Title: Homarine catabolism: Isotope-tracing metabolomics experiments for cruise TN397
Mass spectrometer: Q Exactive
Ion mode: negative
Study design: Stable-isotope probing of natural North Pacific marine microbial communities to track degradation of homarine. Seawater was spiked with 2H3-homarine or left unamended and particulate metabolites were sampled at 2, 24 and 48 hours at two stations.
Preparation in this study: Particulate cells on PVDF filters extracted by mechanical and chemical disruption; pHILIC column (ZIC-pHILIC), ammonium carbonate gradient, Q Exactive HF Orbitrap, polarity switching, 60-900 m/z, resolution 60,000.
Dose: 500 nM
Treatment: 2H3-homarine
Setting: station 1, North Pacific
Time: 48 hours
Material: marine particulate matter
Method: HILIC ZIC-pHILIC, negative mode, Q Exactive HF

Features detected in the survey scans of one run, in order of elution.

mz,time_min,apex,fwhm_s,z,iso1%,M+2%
113.0234,12.65,4.5e4,24,-,-,-
66.0085,12.68,2.0e5,9,-,-,-
76.9868,12.68,8.7e4,18,-,-,-
212.2359,12.68,6.0e4,10,-,-,-
112.0142,12.71,4.2e4,66,-,-,-
61.0175,12.75,3.7e5,4,-,-,-
129.0184,12.77,8.5e4,17,-,-,-
61.0366,12.77,6.8e4,9,-,-,-
211.9116,12.77,5.4e4,17,-,-,-
214.0809,12.80,1.1e5,34,-,-,-
94.0035,12.80,4.7e4,20,-,-,-
193.0718,12.80,4.5e4,11,-,-,-
216.0890,12.80,4.1e4,12,-,-,-
95.0603,12.80,4.0e4,15,-,-,-
107.0357,12.82,3.4e5,7,-,-,-
92.9588,12.82,6.6e4,71,-,-,-
61.0359,12.85,1.0e5,11,-,-,-
61.0430,12.85,4.1e4,7,-,-,-
147.0290,12.86,4.7e5,22,-,-,-
171.0058,12.86,5.6e4,19,-,-,-
104.0243,12.86,5.2e4,26,-,-,-
135.0667,12.88,5.6e4,37,-,-,-
119.0604,12.88,5.6e4,20,-,-,-
190.9743,12.88,4.8e4,10,-,-,-
116.0343,12.89,4.0e4,26,-,-,-
172.0622,12.91,7.2e4,38,-,-,-
140.0456,12.91,6.2e4,62,-,-,-
98.9729,12.91,5.7e4,42,-,-,-
84.0272,12.91,4.1e4,10,-,-,-
107.0357,12.94,2.7e5,6,-,-,-
323.0291,12.94,4.9e4,14,-,-,-
170.9962,12.94,4.0e4,12,-,-,-
61.0173,12.97,2.9e5,3,-,-,-
377.0861,12.97,5.9e4,11,-,-,-
80.0106,12.99,6.3e4,65,-,-,-
167.9966,12.99,4.8e4,6,-,-,-
77.9685,12.99,4.3e4,18,-,-,-
341.1092,13.00,3.6e5,11,1,13,-
61.0360,13.00,9.4e4,32,-,-,-
99.0076,13.00,4.0e4,24,-,-,-
92.0243,13.02,3.9e5,33,-,-,-
122.0349,13.02,1.7e5,15,-,-,-
99.0189,13.02,1.6e5,46,-,-,-
61.0037,13.02,9.7e4,18,-,-,-
76.0028,13.04,5.4e4,10,-,-,-
216.0890,13.04,4.7e4,40,-,-,-
145.0134,13.05,2.4e5,12,-,-,-
120.0193,13.05,3.9e4,6,-,-,-
146.0544,13.07,4.8e4,8,-,-,-
177.0399,13.10,4.2e5,11,1,10,-
159.0292,13.10,1.0e5,12,-,-,-
112.0393,13.10,5.7e4,42,-,-,-
61.0093,13.10,4.2e4,6,-,-,-
93.0003,13.12,4.0e4,24,-,-,-
108.0386,13.20,5.3e4,18,-,-,-
135.0302,13.20,4.6e4,26,-,-,-
61.0047,13.23,1.0e5,12,-,-,-
92.0324,13.24,4.3e4,47,-,-,-
135.9442,13.26,1.9e5,21,-,-,-
122.0349,13.27,2.2e5,17,-,-,-
61.1154,13.27,2.0e5,42,-,-,-
231.0489,13.29,4.5e4,7,-,-,-
174.0668,13.29,4.3e4,11,-,-,-
76.9902,13.32,1.3e5,107,-,-,-
201.0779,13.32,4.0e4,10,-,-,-
61.0271,13.34,9.1e4,50,-,-,-
108.0192,13.35,1.8e5,9,-,-,-
113.0233,13.35,7.2e4,13,-,-,-
120.0193,13.35,6.2e4,34,-,-,-
76.0028,13.35,4.7e4,17,-,-,-
131.0342,13.37,4.4e5,10,-,-,-
87.0440,13.37,2.9e5,174,-,-,-
116.0343,13.37,4.7e4,8,-,-,-
255.2332,13.38,1.4e5,22,-,-,-
61.0010,13.40,3.6e5,12,-,-,-
100.9845,13.40,1.2e5,74,-,-,-
71.0127,13.43,7.5e4,43,-,-,-
112.0393,13.45,5.2e4,10,-,-,-
104.0243,13.45,5.0e4,11,-,-,-
117.0448,13.45,4.9e4,6,-,-,-
107.0370,13.45,4.4e4,21,-,-,-
82.0399,13.46,4.6e5,43,-,-,-
136.0507,13.46,2.9e5,45,-,-,-
116.0243,13.46,8.2e4,22,-,-,-
164.0458,13.46,6.2e4,12,-,-,-
165.0775,13.46,6.1e4,41,-,-,-
184.0623,13.46,5.7e4,19,-,-,-
160.0622,13.46,5.7e4,6,-,-,-
123.0189,13.46,5.1e4,22,-,-,-
200.0938,13.46,4.4e4,39,-,-,-
162.0779,13.46,3.9e4,8,-,-,-
61.0175,13.49,3.9e5,7,-,-,-
214.0804,13.49,9.3e4,22,-,-,-
214.0806,13.51,8.7e4,29,-,-,-
103.0026,13.54,3.8e5,11,-,-,-
134.0167,13.54,7.4e4,11,-,-,-
211.9118,13.54,4.8e4,12,-,-,-
98.9729,13.54,4.1e4,13,-,-,-
84.0272,13.54,4.0e4,14,-,-,-
115.0026,13.55,9.6e4,21,-,-,-
